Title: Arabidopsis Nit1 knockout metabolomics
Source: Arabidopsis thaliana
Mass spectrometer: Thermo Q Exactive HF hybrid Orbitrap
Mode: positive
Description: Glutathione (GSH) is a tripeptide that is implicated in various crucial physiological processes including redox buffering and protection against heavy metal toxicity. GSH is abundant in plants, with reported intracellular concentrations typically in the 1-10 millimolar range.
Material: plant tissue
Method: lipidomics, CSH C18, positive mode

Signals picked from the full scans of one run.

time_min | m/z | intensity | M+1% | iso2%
7.38 | 627.551 | 8.2e5 | 56 | -
7.38 | 810.679 | 8.1e5 | 71 | 27
7.40 | 214.102 | 1.2e6 | - | -
7.41 | 710.667 | 4.1e6 | 45 | 12
7.41 | 859.644 | 3.3e6 | 59 | 16
7.41 | 765.618 | 2.2e6 | 67 | 18
7.41 | 819.627 | 1.2e6 | 73 | -
7.41 | 884.253 | 8.6e5 | 89 | -
7.42 | 208.057 | 1.2e6 | - | -
7.42 | 883.251 | 8.3e5 | - | -
7.42 | 208.063 | 7.6e5 | - | -
7.42 | 208.556 | 7.2e5 | - | -
7.42 | 423.274 | 5.9e5 | - | -
7.42 | 397.383 | 4.2e6 | 30 | -
7.42 | 808.550 | 4.0e6 | 55 | 16
7.42 | 217.890 | 3.5e6 | 18 | -
7.42 | 218.140 | 2.2e6 | - | -
7.42 | 217.896 | 2.2e6 | 18 | -
7.42 | 859.252 | 1.7e6 | 68 | 61
7.42 | 218.147 | 1.4e6 | - | -
7.42 | 208.307 | 9.7e5 | 41 | -
7.42 | 797.645 | 8.9e5 | - | -
7.42 | 799.717 | 8.0e5 | - | -
7.42 | 189.164 | 7.8e5 | - | -
7.42 | 833.335 | 7.3e5 | - | -
7.42 | 685.665 | 7.3e5 | 62 | -
7.42 | 909.529 | 6.4e5 | - | -
7.42 | 208.313 | 5.7e5 | - | -
7.42 | 593.277 | 5.4e5 | - | -
7.42 | 642.604 | 5.4e5 | - | -
7.42 | 598.549 | 5.2e5 | - | -
7.42 | 635.502 | 4.8e5 | - | -
7.43 | 409.383 | 1.6e6 | 38 | -
7.43 | 477.446 | 7.6e5 | - | -
7.44 | 191.180 | 8.5e5 | - | -
7.44 | 404.778 | 6.7e5 | - | -
7.44 | 304.211 | 6.1e5 | - | -
7.45 | 162.149 | 1.7e6 | - | -
7.45 | 217.195 | 1.3e6 | - | -
7.45 | 597.546 | 1.3e6 | - | -
7.45 | 341.321 | 1.3e6 | - | -
7.45 | 149.133 | 1.2e6 | - | -
7.45 | 341.306 | 1.1e6 | - | -
7.45 | 162.153 | 1.1e6 | - | -
7.45 | 313.274 | 9.2e5 | - | -
7.45 | 162.400 | 8.8e5 | - | -
7.45 | 327.305 | 7.4e5 | - | -
7.45 | 205.195 | 7.3e5 | - | -
7.45 | 259.242 | 7.2e5 | - | -
7.45 | 285.258 | 6.8e5 | - | -
7.45 | 163.148 | 6.2e5 | - | -
7.45 | 463.430 | 6.1e5 | 30 | -
7.45 | 162.404 | 6.0e5 | - | -
7.45 | 245.227 | 5.8e5 | - | -
7.45 | 381.352 | 4.9e5 | - | -
7.45 | 231.211 | 5.7e5 | - | -
7.45 | 214.074 | 5.5e5 | - | -
7.46 | 216.096 | 9.7e5 | - | -
7.46 | 273.258 | 6.4e5 | - | -
7.47 | 131.163 | 1.8e6 | - | -
7.47 | 653.564 | 1.4e6 | 61 | -
7.47 | 674.609 | 1.1e6 | 56 | -
7.47 | 657.582 | 8.8e5 | 41 | -
7.47 | 531.493 | 6.9e5 | - | -
7.47 | 203.180 | 6.8e5 | - | -
7.47 | 177.164 | 5.3e5 | - | -
7.47 | 257.227 | 5.2e5 | - | -
7.47 | 747.681 | 4.4e6 | 61 | 24
7.47 | 620.531 | 3.3e6 | 27 | -
7.47 | 395.368 | 7.7e5 | - | -
7.47 | 790.619 | 6.3e5 | - | -
7.47 | 543.493 | 5.9e5 | - | -
7.47 | 342.324 | 5.2e5 | - | -
7.47 | 144.175 | 5.1e5 | - | -
7.48 | 721.597 | 3.8e6 | 43 | 12
7.48 | 716.641 | 2.2e6 | 48 | 9
7.48 | 806.688 | 1.1e6 | - | -
7.48 | 1026.776 | 9.3e5 | - | -
7.48 | 1000.757 | 5.1e5 | 67 | -
7.49 | 816.724 | 1.9e6 | 47 | 18
7.49 | 822.683 | 4.9e5 | - | -
7.50 | 870.696 | 1.6e6 | 63 | -
7.50 | 763.676 | 1.5e6 | 55 | -
7.50 | 789.615 | 1.5e6 | - | -
7.50 | 798.713 | 1.3e6 | 63 | -
7.50 | 803.670 | 5.8e5 | 72 | -
7.50 | 703.676 | 5.7e5 | 57 | -
7.50 | 821.679 | 5.6e5 | - | -
7.50 | 575.504 | 5.6e5 | - | -
7.50 | 1027.778 | 5.4e5 | - | -
7.51 | 788.605 | 1.5e6 | - | -
7.51 | 810.677 | 4.9e5 | 72 | -
7.53 | 830.668 | 8.1e5 | 70 | 23
7.53 | 835.623 | 5.3e5 | 56 | -
7.54 | 692.657 | 1.4e6 | 51 | 15
7.54 | 714.638 | 8.2e5 | 53 | -
7.54 | 647.460 | 7.8e5 | 43 | -
7.54 | 595.473 | 6.2e5 | 31 | -
7.54 | 191.071 | 6.0e5 | - | -
7.55 | 646.593 | 3.2e6 | 50 | -
7.55 | 739.638 | 1.6e6 | 61 | 15
7.55 | 699.645 | 1.2e6 | 48 | 14
7.55 | 734.682 | 9.7e5 | 64 | 23
7.55 | 629.567 | 5.7e5 | 53 | -
7.55 | 141.001 | 3.7e6 | - | -
7.56 | 680.599 | 3.0e6 | 53 | -
7.56 | 634.593 | 8.1e5 | 29 | -
7.56 | 685.554 | 5.6e5 | 47 | -
7.57 | 688.623 | 3.6e6 | 51 | 11
7.57 | 599.556 | 6.4e5 | 52 | -
7.57 | 738.624 | 6.2e5 | - | -
7.57 | 744.594 | 5.7e5 | 75 | -
7.58 | 214.106 | 6.1e5 | - | -
7.59 | 737.622 | 9.6e5 | - | -
7.59 | 856.727 | 7.5e5 | 61 | 18
7.60 | 747.682 | 3.7e6 | 61 | 22
7.60 | 805.685 | 2.7e6 | 60 | 21
7.60 | 780.631 | 2.1e6 | 60 | -
7.60 | 684.651 | 1.3e6 | - | -
7.60 | 765.692 | 1.2e6 | 66 | 22
7.60 | 878.707 | 1.0e6 | 59 | 18
7.60 | 706.635 | 8.4e5 | 46 | -
7.60 | 785.586 | 6.9e5 | 51 | -
7.60 | 627.551 | 5.2e5 | - | -
7.61 | 798.714 | 5.0e5 | 66 | -
7.61 | 413.267 | 1.5e6 | 28 | -
7.61 | 425.802 | 6.8e5 | - | -
7.61 | 763.676 | 6.8e5 | 48 | -
7.62 | 682.615 | 1.0e6 | 48 | 14
7.62 | 226.952 | 5.2e5 | - | -
7.64 | 847.644 | 2.2e6 | 61 | 17
7.64 | 324.217 | 1.8e6 | 18 | -
7.64 | 413.802 | 1.2e6 | 54 | -
7.64 | 844.606 | 8.3e5 | 54 | 23
7.66 | 854.663 | 9.6e5 | 71 | -
7.67 | 842.688 | 3.7e6 | 54 | 19
7.67 | 425.378 | 9.7e5 | 34 | -
7.67 | 383.368 | 7.4e5 | - | -
7.67 | 716.642 | 7.4e5 | 51 | -
7.67 | 670.615 | 6.3e5 | 45 | -
7.67 | 653.588 | 6.2e5 | 35 | -
7.67 | 635.577 | 4.9e5 | 47 | -
7.67 | 850.631 | 3.4e6 | 53 | 15
7.67 | 826.597 | 1.0e6 | 56 | -
7.67 | 1000.760 | 6.6e5 | 61 | -
7.67 | 899.607 | 5.9e5 | 73 | -
7.67 | 549.489 | 5.9e5 | 32 | -
7.68 | 772.274 | 6.9e5 | - | -
7.68 | 773.276 | 5.9e5 | 77 | -
7.68 | 859.643 | 5.7e5 | 44 | -
7.68 | 231.211 | 5.5e5 | - | -
7.68 | 397.384 | 5.5e5 | - | -
7.69 | 795.677 | 6.4e5 | 63 | -
7.69 | 151.076 | 4.6e6 | 9 | -
7.69 | 236.168 | 2.3e6 | - | -
7.69 | 192.169 | 1.6e6 | 14 | -
7.69 | 192.414 | 1.4e6 | - | -
7.69 | 192.420 | 8.8e5 | - | -
7.69 | 191.107 | 7.8e5 | - | -
7.69 | 160.023 | 6.1e5 | - | -
7.69 | 392.779 | 5.9e5 | 57 | -
7.70 | 192.163 | 2.4e6 | 14 | -
7.70 | 766.652 | 2.1e6 | 44 | -
7.70 | 854.689 | 8.7e5 | - | -
7.70 | 776.631 | 6.1e5 | - | -
7.70 | 533.437 | 5.2e5 | - | -
7.70 | 601.498 | 4.9e5 | 59 | -
7.70 | 669.561 | 4.9e5 | - | -
7.72 | 908.718 | 3.8e6 | 49 | 17
7.72 | 886.736 | 3.7e6 | 60 | 20
7.72 | 816.724 | 2.2e6 | 61 | 21
7.72 | 448.841 | 1.4e6 | 55 | -
7.72 | 685.666 | 1.3e6 | 61 | 12
7.72 | 156.113 | 1.1e6 | - | -
7.72 | 407.368 | 7.7e5 | - | -
7.72 | 177.164 | 6.5e5 | - | -
7.72 | 522.562 | 5.6e5 | 27 | -
7.72 | 217.195 | 5.2e5 | - | -
7.72 | 724.684 | 5.2e5 | 63 | -
7.72 | 479.393 | 5.0e5 | - | -
7.73 | 789.594 | 1.6e6 | 57 | 22
7.73 | 162.149 | 1.6e6 | - | -
7.73 | 162.153 | 1.0e6 | - | -
7.73 | 882.029 | 9.0e5 | 148 | -
7.73 | 896.673 | 8.6e5 | 61 | -
7.73 | 892.244 | 8.4e5 | 77 | 77
7.73 | 772.613 | 8.0e5 | - | -
7.73 | 162.400 | 7.6e5 | - | -
7.73 | 821.680 | 6.3e5 | 68 | -
7.73 | 769.489 | 6.2e5 | 55 | -
7.73 | 663.608 | 6.1e5 | 49 | -
7.73 | 463.431 | 5.3e5 | 50 | -
7.73 | 162.404 | 5.2e5 | - | -
7.73 | 531.494 | 5.0e5 | 54 | -
7.73 | 327.305 | 4.8e5 | - | -
7.74 | 669.538 | 7.0e5 | 57 | -
7.76 | 633.544 | 9.8e5 | - | -
7.77 | 628.589 | 5.9e5 | 41 | -
7.77 | 800.729 | 3.0e6 | 59 | 18
7.77 | 782.719 | 9.7e5 | 50 | 18
7.78 | 805.684 | 1.6e6 | 60 | 23
7.79 | 646.593 | 2.3e6 | 50 | -
7.81 | 784.550 | 5.0e6 | 48 | 13
7.81 | 835.644 | 3.1e6 | 61 | 17
7.81 | 324.217 | 1.7e6 | 24 | -
7.81 | 413.267 | 1.7e6 | 28 | -
7.81 | 831.692 | 1.5e6 | - | -
7.81 | 392.779 | 1.4e6 | 39 | -
7.81 | 789.618 | 1.3e6 | 67 | 17
7.81 | 785.665 | 9.7e5 | 49 | 19
7.81 | 722.646 | 7.8e5 | 50 | 13
7.81 | 462.857 | 5.8e5 | 68 | -
7.81 | 821.627 | 5.8e5 | - | -
7.81 | 1164.841 | 5.7e5 | 72 | 27
7.81 | 700.605 | 5.6e5 | 49 | -
7.81 | 425.379 | 5.2e5 | 32 | -
7.81 | 816.674 | 5.0e5 | - | -
7.82 | 395.368 | 1.1e6 | 33 | -
7.83 | 830.689 | 2.7e6 | - | -
7.83 | 775.680 | 8.9e5 | 65 | 16
7.83 | 770.725 | 5.4e5 | 64 | -
7.84 | 694.673 | 6.1e5 | 49 | -
7.84 | 1037.795 | 5.0e5 | 87 | 35
7.84 | 436.343 | 4.9e5 | 15 | -
7.85 | 787.601 | 5.7e5 | 64 | -
7.86 | 782.646 | 2.5e6 | 57 | -
7.86 | 691.642 | 8.6e5 | - | -
7.86 | 859.714 | 7.3e5 | - | -
7.86 | 425.291 | 5.0e5 | - | -
7.86 | 575.505 | 4.9e5 | 57 | -
7.87 | 214.102 | 1.5e6 | - | -
7.88 | 397.384 | 3.7e6 | 29 | 6
7.88 | 690.639 | 1.7e6 | - | -
7.88 | 854.665 | 1.5e6 | 47 | -
7.88 | 632.599 | 8.9e5 | 48 | -
7.88 | 1002.775 | 7.8e5 | 62 | 32
7.88 | 884.787 | 5.4e5 | 68 | -
7.88 | 672.630 | 4.8e5 | 59 | -
7.88 | 813.623 | 3.5e6 | 61 | 20
7.88 | 586.593 | 2.1e6 | 43 | 13
7.88 | 715.640 | 1.7e6 | 55 | 15
7.88 | 680.657 | 1.4e6 | 48 | 13
7.88 | 597.489 | 1.3e6 | 45 | -
7.88 | 685.666 | 1.3e6 | 46 | 15
7.88 | 409.383 | 1.2e6 | 40 | -
7.89 | 595.473 | 1.4e6 | 41 | -
7.89 | 551.556 | 1.3e6 | 43 | -
7.89 | 214.106 | 6.4e5 | - | -
7.90 | 710.667 | 1.8e6 | 53 | 14
7.90 | 131.163 | 1.7e6 | - | -
7.90 | 747.609 | 1.3e6 | 68 | -
7.90 | 1032.843 | 1.0e6 | 78 | 40
7.90 | 896.674 | 9.1e5 | 66 | -
7.90 | 765.618 | 5.4e5 | 42 | -
7.91 | 129.102 | 5.0e5 | - | -
7.92 | 784.662 | 3.3e6 | 71 | 18
7.92 | 226.561 | 3.0e6 | 12 | -
7.92 | 226.811 | 2.6e6 | - | -
7.92 | 227.061 | 2.4e6 | 26 | -
7.92 | 163.133 | 2.1e6 | - | -
7.92 | 960.272 | 1.8e6 | - | -
7.92 | 226.818 | 1.7e6 | 46 | -
7.92 | 907.155 | 1.6e6 | 88 | -
7.92 | 227.311 | 1.3e6 | - | -
7.92 | 892.240 | 1.1e6 | 76 | -
7.92 | 732.646 | 8.3e5 | - | -
7.92 | 997.802 | 5.4e5 | 65 | -
7.93 | 958.271 | 2.9e6 | - | -
7.93 | 934.271 | 2.0e6 | - | -
7.93 | 789.617 | 1.8e6 | 55 | 20
7.93 | 226.568 | 1.8e6 | - | -
7.93 | 907.345 | 1.7e6 | 86 | -
7.93 | 227.068 | 1.4e6 | 26 | -
7.93 | 936.269 | 1.1e6 | 45 | -
7.93 | 976.338 | 7.3e5 | 88 | 81
7.95 | 281.165 | 9.5e5 | - | -
7.95 | 891.239 | 8.2e5 | - | -
7.95 | 957.273 | 3.1e6 | - | -
7.95 | 959.271 | 2.5e6 | - | -
7.95 | 933.273 | 2.5e6 | - | -
7.95 | 935.269 | 2.0e6 | - | -
7.95 | 413.267 | 2.0e6 | - | -
7.95 | 749.624 | 1.7e6 | 65 | -
7.95 | 650.625 | 1.4e6 | 44 | -
7.95 | 815.745 | 1.4e6 | - | -
7.95 | 816.749 | 1.2e6 | - | -
7.95 | 914.255 | 1.1e6 | - | -
7.95 | 868.792 | 9.2e5 | 65 | -
7.95 | 961.269 | 8.5e5 | - | -
7.95 | 765.690 | 8.1e5 | 59 | -
7.95 | 909.152 | 8.0e5 | - | -
7.95 | 1037.794 | 7.6e5 | - | -
7.96 | 805.684 | 1.1e6 | 48 | 26
7.96 | 747.683 | 1.1e6 | 73 | 31
7.96 | 873.747 | 1.0e6 | 74 | -
7.96 | 833.754 | 5.3e5 | 77 | -
7.96 | 492.405 | 4.8e5 | - | -
7.97 | 226.952 | 5.7e5 | - | -
7.97 | 141.001 | 4.4e6 | - | -
7.97 | 214.102 | 1.5e6 | - | -
7.98 | 214.074 | 6.1e5 | - | -
7.99 | 739.601 | 4.8e5 | - | -
8.00 | 636.573 | 1.1e6 | 43 | 16
8.00 | 922.733 | 2.6e6 | 57 | 19
8.00 | 900.751 | 2.2e6 | 62 | 20
8.00 | 842.665 | 7.3e5 | 40 | -
8.00 | 685.666 | 6.6e5 | 43 | -
8.01 | 878.521 | 6.7e5 | 135 | -
8.02 | 236.074 | 1.0e6 | - | -
8.02 | 216.095 | 1.0e6 | - | -
8.04 | 784.661 | 2.1e6 | 62 | 25
8.04 | 862.693 | 9.6e5 | 60 | 9
8.04 | 623.682 | 6.7e5 | 34 | -
8.04 | 789.617 | 5.2e5 | - | -
8.06 | 649.566 | 4.9e6 | - | -
8.06 | 819.628 | 2.5e6 | - | -
8.06 | 670.636 | 2.1e6 | 50 | 12
8.06 | 160.648 | 1.3e6 | - | -
8.06 | 669.616 | 1.0e6 | - | -
8.06 | 151.889 | 8.9e5 | - | -
8.06 | 160.652 | 8.2e5 | - | -
8.06 | 702.640 | 8.0e5 | - | -
8.06 | 883.037 | 6.6e5 | - | -
8.06 | 627.584 | 5.8e5 | - | -
8.07 | 144.175 | 5.0e5 | - | -
8.09 | 817.681 | 9.8e5 | - | -
8.09 | 650.569 | 7.6e5 | - | -
8.09 | 883.538 | 7.4e5 | 93 | -
8.09 | 160.899 | 4.8e5 | - | -
8.09 | 383.368 | 2.8e6 | 36 | -
8.09 | 663.534 | 2.3e6 | 43 | -
8.09 | 626.581 | 2.2e6 | - | -
8.09 | 830.689 | 1.5e6 | 61 | 23
8.09 | 423.399 | 1.3e6 | 37 | -
8.09 | 823.644 | 1.3e6 | 59 | 20
8.09 | 820.631 | 1.2e6 | - | -
8.09 | 715.547 | 1.1e6 | 47 | -
8.09 | 844.704 | 1.0e6 | 53 | -
8.09 | 350.255 | 8.0e5 | 29 | -
8.09 | 705.518 | 7.8e5 | - | -
8.09 | 761.665 | 6.5e5 | 27 | -
8.09 | 642.667 | 5.4e5 | - | -
8.09 | 728.633 | 5.4e5 | 50 | -
8.09 | 151.893 | 4.8e5 | - | -
8.11 | 760.662 | 9.4e5 | - | -
8.12 | 765.618 | 8.8e5 | 46 | -
8.12 | 835.644 | 6.6e5 | 54 | -
8.12 | 849.659 | 5.1e5 | - | -
8.14 | 730.651 | 2.1e6 | 52 | 14
8.14 | 749.624 | 1.5e6 | 63 | -
8.14 | 880.628 | 6.0e5 | 64 | -
8.15 | 413.267 | 2.0e6 | 26 | -
8.15 | 708.630 | 1.8e6 | 51 | -
8.16 | 226.952 | 5.5e5 | - | -
8.17 | 214.074 | 6.1e5 | - | -
8.17 | 216.923 | 5.4e5 | - | -
8.17 | 279.146 | 4.9e5 | - | -
8.19 | 214.080 | 1.3e6 | - | -
8.21 | 710.646 | 1.8e6 | 52 | 15
8.21 | 967.265 | 1.0e6 | 71 | 54
8.21 | 966.265 | 1.0e6 | - | -
8.21 | 790.708 | 7.2e5 | - | -
8.21 | 840.688 | 5.9e5 | 70 | -
8.21 | 738.713 | 5.3e5 | 34 | -
8.21 | 308.208 | 4.8e5 | - | -
8.23 | 846.294 | 1.5e6 | - | -
8.23 | 209.081 | 1.0e6 | - | -
8.23 | 784.550 | 1.0e6 | 53 | -
8.23 | 191.071 | 7.9e5 | - | -
8.24 | 597.489 | 3.5e6 | 45 | -
8.24 | 847.295 | 1.3e6 | 78 | 39
8.24 | 595.473 | 7.8e5 | 38 | -
8.24 | 599.503 | 6.8e5 | 58 | -
8.28 | 401.290 | 2.7e6 | 25 | -
8.28 | 839.666 | 1.4e6 | 28 | -
8.28 | 646.614 | 9.9e5 | 60 | -
8.28 | 479.393 | 7.9e5 | - | -
8.28 | 768.725 | 8.8e5 | 72 | -
8.28 | 878.662 | 5.3e5 | 61 | -
8.28 | 380.280 | 5.2e5 | - | -
8.30 | 425.378 | 2.5e6 | 35 | -
8.30 | 858.722 | 2.4e6 | 72 | 24
8.30 | 663.608 | 1.2e6 | 56 | -
8.30 | 268.219 | 1.1e6 | - | -
8.30 | 367.268 | 7.8e5 | - | -
8.30 | 134.359 | 5.6e5 | - | -
8.30 | 882.734 | 1.2e6 | 76 | -
8.30 | 812.581 | 1.1e6 | 52 | -
8.30 | 413.321 | 6.9e5 | - | -
8.30 | 247.167 | 6.0e5 | - | -
8.30 | 295.227 | 5.6e5 | - | -
8.31 | 553.441 | 2.3e6 | 55 | -
8.31 | 595.488 | 6.2e5 | - | -
8.31 | 194.121 | 5.7e5 | - | -
8.31 | 769.487 | 5.2e5 | - | -
8.32 | 673.593 | 8.8e5 | 45 | -
8.32 | 716.341 | 9.2e5 | - | -
8.32 | 571.524 | 8.0e5 | - | -
8.32 | 121.101 | 7.3e5 | - | -
8.32 | 315.305 | 6.8e5 | - | -
